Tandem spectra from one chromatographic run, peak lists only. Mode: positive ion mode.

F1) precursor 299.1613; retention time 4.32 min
strong (>30%): 107.0442
medium (5-30%): 79.0490 93.0664 105.0296 108.0480 109.0924 119.0143 133.0760 145.0625 147.0777 149.0546 181.0146 183.0333 297.2538
weak (<5%): 117.0647 132.0519 165.0620 167.0965 173.0905 189.1071 193.0893 199.0391 209.0383 209.0622 219.0749 227.0547

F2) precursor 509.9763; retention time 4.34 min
strong (>30%): 89.0546 133.0818 177.1068 283.1728 355.0997
medium (5-30%): 134.0807 141.0870 144.0743 149.0563 166.0856 172.1158 199.0925 199.1191 201.0704 221.1313 222.1189 239.1445 265.0858 274.1125 287.1089 291.1266 297.1673 305.1518 309.1852 335.1393 337.1035 339.2022 359.0173 385.1653 393.2059 438.2878 459.2196 481.2759 497.9261 507.2681 508.3073

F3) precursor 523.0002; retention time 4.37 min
strong (>30%): 133.0816 177.1079 337.1040 521.2957
medium (5-30%): 87.0396 89.0564 91.0601 102.0612 124.0789 163.0668 166.0807 175.0938 175.1465 178.1114 215.0723 219.1236 221.1386 227.1036 233.1563 239.1491 243.1290 249.1537 262.2071 265.1573 283.1943 318.0366 355.0996 355.2077 365.1386 396.9139 430.1060 445.1522 460.4833 467.1126 498.4832 520.2858

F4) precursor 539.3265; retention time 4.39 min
strong (>30%): 89.0542 133.0817 177.1089
medium (5-30%): 124.0767 144.0728 146.0658 149.0546 155.0990 166.0862 175.0921 188.1023 195.1210 196.0870 221.1366 239.1490 254.1404 263.1029 265.1634 283.1783 287.1468 331.1538 337.1039 338.1115 349.1797 366.1269 370.2383 371.2319 393.2009 406.8293 412.1421 481.2751 537.2592 537.3326

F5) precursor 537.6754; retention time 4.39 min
strong (>30%): 133.0828 177.1081 535.3124
medium (5-30%): 80.0466 87.0419 89.0558 124.0742 129.0971 133.1102 134.0870 142.0840 155.0984 175.0921 175.1138 187.1113 188.1001 195.1193 221.1374 225.1247 226.8867 227.1239 249.1130 271.1965 283.1776 284.1807 337.1025 341.1220 397.1855 401.1566 416.6614 424.2573 425.7001 426.1539 503.3286 521.2842 525.2928

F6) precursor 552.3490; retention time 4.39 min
strong (>30%): 89.0547 133.0822 177.1096
medium (5-30%): 102.0631 131.0677 134.0852 135.0887 144.0754 159.1008 166.0854 171.1118 175.0917 221.1341 222.1419 227.1000 239.1424 245.1318 254.1381 282.1806 283.1689 309.1688 327.1976 336.0888 337.1046 338.1007 365.1263 381.6973 393.2196 481.2446 550.2740 552.3535

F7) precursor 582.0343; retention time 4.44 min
strong (>30%): 133.0829 177.1091 267.1494 337.1032
medium (5-30%): 89.0536 107.0725 117.0896 124.0749 134.0878 166.0901 175.0923 188.0990 190.1207 199.1183 210.1118 221.1328 222.1392 232.1231 239.1497 240.1543 265.1599 269.1586 283.1743 284.1751 287.1503 309.1309 327.1901 327.2166 331.1716 349.1826 353.2195 373.1258 481.2591 579.3436 580.3109 580.3491

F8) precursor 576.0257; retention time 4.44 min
strong (>30%): 337.1015 365.1336
medium (5-30%): 89.0552 133.0839 177.1088 221.1321 261.1062 338.1076 366.1351
weak (<5%): 283.1779 309.1885

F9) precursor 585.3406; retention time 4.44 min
strong (>30%): 133.0822 177.1075
medium (5-30%): 80.0520 87.0413 89.0534 124.0746 131.0636 155.0962 159.0979 166.0889 178.1072 181.0438 188.0968 199.0854 199.1228 210.1130 212.1291 221.1364 239.1507 261.1029 263.1451 265.1594 283.1729 309.1818 327.1958 337.0977 338.1086 349.1782 353.2195 365.1334 373.1226 375.1989 409.8096 582.2861 582.3678 583.3794

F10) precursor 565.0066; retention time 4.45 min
strong (>30%): 133.0811 337.1039 338.1032
medium (5-30%): 124.0748 133.1061 134.0851 177.1079 188.0990 195.1181 209.1052 211.1072 216.1307 221.1210 221.1460 223.1495 227.1715 233.0716 237.1499 246.1032 283.1690 300.1063 309.1823 315.1075 336.1527 365.1223 365.1509 366.1339 373.1829 388.6555 419.1841 431.1841 492.1348 540.6841 562.3121 563.2773 563.3582

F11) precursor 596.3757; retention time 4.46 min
strong (>30%): 133.0815 177.1093 184.0699 221.1332 283.1739 593.3220 594.3258
medium (5-30%): 89.0539 102.0642 113.0533 144.0731 146.0894 166.0881 178.1159 188.0960 199.1230 219.1183 237.1374 239.1457 243.1514 279.1597 298.1696 309.1900 337.1053 338.1076 343.1655 344.1645 345.1685 349.1834 365.1270 371.2292 468.2469 469.2465 551.2974 592.3170 592.3442

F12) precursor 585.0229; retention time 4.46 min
strong (>30%): 133.0808 177.1092
medium (5-30%): 89.0523 135.0808 150.1291 155.0982 178.1128 191.1088 195.1128 209.1596 221.1408 223.1319 233.1288 257.0623 265.1625 267.1555 268.1616 283.1735 309.1959 327.2027 337.1042 365.1326 372.0971 374.6698 415.1449 415.2436 422.1074 426.2515 435.1972 511.1852 531.2400 535.0801 537.2957 544.8378 583.3405 583.3887

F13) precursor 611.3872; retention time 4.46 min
strong (>30%): 133.0827 177.1100 221.1354
medium (5-30%): 89.0550 107.0466 131.0656 144.0735 155.0950 166.0854 175.0948 186.1141 188.0938 191.0649 199.1193 210.1118 239.1443 254.1387 263.1447 265.1606 283.1697 284.1658 295.1499 309.1880 327.2009 328.2080 331.1712 349.1770 353.2137 365.1341 371.2251 393.0907 397.2427 415.2442 569.3068 609.2389 609.2761

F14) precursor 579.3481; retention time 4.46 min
strong (>30%): 133.0811 177.1085 267.1534 337.1019 338.1032 365.1326 366.1371 579.3564
medium (5-30%): 89.0501 102.0639 117.0894 149.0555 164.1006 168.1015 204.1342 221.0776 221.1338 239.1461 256.2113 263.1524 265.1404 267.1168 303.0550 309.1905 310.1850 335.1792 367.1418 411.2070 429.2516 485.2348 500.5503 523.2568 536.7707 543.6714 561.7264 577.3261

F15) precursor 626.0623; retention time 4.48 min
strong (>30%): 89.0552 133.0814 177.1091 221.1346
medium (5-30%): 87.0376 107.0431 117.0835 131.0698 144.0732 166.0857 175.0959 178.1108 188.0977 199.1155 210.1137 232.1252 238.1617 243.1405 265.1619 275.1692 276.1484 283.1715 284.1739 298.1580 305.8598 309.1920 311.1378 313.1615 327.2008 337.1020 349.1773 351.1709 353.2184 410.7288 623.3466 624.0137

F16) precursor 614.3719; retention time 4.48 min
strong (>30%): 133.0825 177.1081
medium (5-30%): 87.0391 89.0526 100.0711 134.0872 175.0930 178.1126 193.1227 199.1211 209.1172 221.1331 263.1227 283.1732 303.1443 327.2092 337.0979 349.1781 365.1307 371.2513 481.2578 608.6740 612.3245
weak (<5%): 155.0970 167.0663 195.1002 297.1625 309.1877 419.2351 436.2897 483.2639 486.0953 516.4493 561.1337 577.2930 611.3442

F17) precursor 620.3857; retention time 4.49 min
strong (>30%): 133.0818 177.1078 221.1357 283.1740 337.1032 365.1300
medium (5-30%): 87.0388 89.0538 101.0586 117.0570 117.1007 121.0982 124.0770 131.0704 134.0870 144.0729 146.0933 175.0925 219.1189 232.1402 233.1161 243.1633 265.1558 277.2140 293.1368 299.1608 305.1308 307.1476 327.1963 366.1396 420.6762 423.0993 437.2319 458.2883 468.3227 617.2441

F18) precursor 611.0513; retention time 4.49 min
strong (>30%): 133.0818 177.1082 283.1671 337.1019 365.1352 609.3160
medium (5-30%): 80.0485 87.0410 89.0551 102.0598 117.0880 124.0764 131.0678 134.0855 146.0947 175.0947 178.1135 211.0894 221.1342 239.1435 250.9149 286.1923 298.1558 308.1908 320.1793 349.2163 352.1462 371.2237 399.2701 459.1626 461.7609 489.4866 529.3271 560.3267 608.3035 609.2201

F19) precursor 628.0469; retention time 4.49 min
strong (>30%): 89.0562 133.0827 177.1071
medium (5-30%): 87.0355 107.0472 111.0671 124.0766 144.0737 149.0898 151.0396 151.0931 175.0941 178.1104 188.0986 190.1230 195.1221 199.1236 204.0889 221.1363 232.1253 239.1489 245.1433 254.1342 265.1601 266.1624 281.1555 283.1706 327.2049 337.1015 338.1007 353.2184 382.1609 430.1001 437.2255 461.1827 625.3599

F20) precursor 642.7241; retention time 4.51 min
strong (>30%): 133.0828 177.1080 221.1350
medium (5-30%): 87.0388 89.0545 102.0673 124.0788 131.0704 149.0573 155.0909 166.0853 175.0986 178.1108 199.1251 203.1256 210.1156 232.1260 233.0721 256.1523 265.1667 282.1487 283.1731 309.1850 315.1192 327.2019 331.1772 337.1003 353.2100 371.2225 399.2396 419.2263 431.3406 432.1692 437.2289 624.3126 640.2960

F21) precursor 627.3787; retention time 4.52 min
strong (>30%): 133.0821 177.1076 337.1082
medium (5-30%): 126.0579 127.0761 133.1067 139.1067 146.0923 155.0948 163.0721 167.1062 190.1189 199.1229 216.0311 221.1338 223.1370 255.1554 276.1574 283.1691 285.0955 309.1910 310.1697 331.1124 349.1750 351.1931 365.1288 373.0913 403.1406 422.1786 429.2596 430.2617 481.2665 532.1952 587.1852 622.3630 625.3162

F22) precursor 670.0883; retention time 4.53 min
strong (>30%): 133.0825 177.1075 221.1361 430.3315
medium (5-30%): 89.0567 102.0655 117.0816 131.0651 133.0596 134.0860 135.0966 155.0938 163.0704 166.0873 175.0937 188.0966 219.1241 232.1252 239.1462 243.1534 249.1130 265.0956 265.1653 283.1732 309.2002 327.1998 331.1656 337.0964 353.0779 353.2015 365.1339 371.2199 374.2733 415.2540 448.3413 501.2927

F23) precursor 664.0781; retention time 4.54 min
strong (>30%): 89.0548 133.0816 155.0947 177.1092 337.1036 349.1960 351.1766 365.1333
medium (5-30%): 120.0761 123.1383 131.0671 175.0940 219.1284 221.1300 249.1107 255.1405 265.1749 322.1670 327.2026 337.1454 338.1049 347.1879 349.1577 351.2133 352.2127 353.0864 353.1555 353.1861 355.2615 391.2085 481.7739 585.3658 603.3855 621.3857 623.3665 664.0839

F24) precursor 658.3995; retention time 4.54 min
strong (>30%): 133.0826 177.1085 181.0469 430.3291
medium (5-30%): 89.0556 102.0676 117.0832 124.0762 175.0957 182.0532 185.0787 199.1149 218.1331 221.1377 237.1274 249.1058 251.1176 265.1529 283.1885 297.1915 337.1008 342.1966 343.0958 345.2149 355.2623 365.1341 371.2294 401.1196 445.2175 448.3345 486.0808 539.2893 579.9373 621.3801 637.3781 655.3890

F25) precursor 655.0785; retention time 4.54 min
strong (>30%): 337.1024 338.1055
medium (5-30%): 133.0819 181.0461 339.1098
weak (<5%): 177.1093

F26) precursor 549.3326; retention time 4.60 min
strong (>30%): 337.1036
medium (5-30%): 89.0560 133.0821 177.1075 233.0779 338.1064 339.1088 546.3548 547.3539
weak (<5%): 221.1362

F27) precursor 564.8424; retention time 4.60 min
strong (>30%): 133.0820 177.1095 337.1022
medium (5-30%): 89.0561 124.0754 134.0847 144.0721 221.1353 232.1243 283.1736 338.1063
weak (<5%): 166.0865 175.0912 188.0991 265.1626 371.2214

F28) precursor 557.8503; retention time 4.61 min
strong (>30%): 133.0821 177.1091
medium (5-30%): 87.0429 89.0546 102.0611 123.0747 124.0764 131.0647 144.0741 155.0954 175.0898 178.1118 181.0870 188.0974 221.1372 239.1447 266.1649 282.1860 283.1717 309.1915 327.2021 333.2117 337.1030
weak (<5%): 159.0945 186.1107 210.1145 217.0769 219.1235 293.1708 349.1956 353.2194 391.1908 482.2581 542.3557 548.5209 556.2758

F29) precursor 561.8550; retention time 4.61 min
strong (>30%): 133.0819 177.1077 337.1020
medium (5-30%): 87.0394 89.0549 102.0607 134.0834 188.0983 221.1360 239.1464 251.1603 265.1601 283.1747 437.2318
weak (<5%): 141.0902 166.0868 178.1146 307.1511

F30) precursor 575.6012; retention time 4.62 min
strong (>30%): 89.0552 133.0818 177.1091 337.1032 365.1348
medium (5-30%): 80.0498 87.0392 102.0628 124.0788 131.0673 134.0861 143.1059 144.0740 146.0888 155.0949 168.1053 175.0946 178.1088 199.1204 210.1132 219.1154 221.1341 239.1453 261.1039 263.1274 283.1695 284.1788 309.1860 338.1007 366.1375 367.1429 371.2275 393.2119 503.3210 525.2831 569.3139

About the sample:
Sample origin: Homo sapiens
Mass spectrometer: maXis
Study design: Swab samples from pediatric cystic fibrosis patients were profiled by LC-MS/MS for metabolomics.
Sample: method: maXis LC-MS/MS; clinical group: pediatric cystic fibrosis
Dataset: Pediatric CF samples
Repository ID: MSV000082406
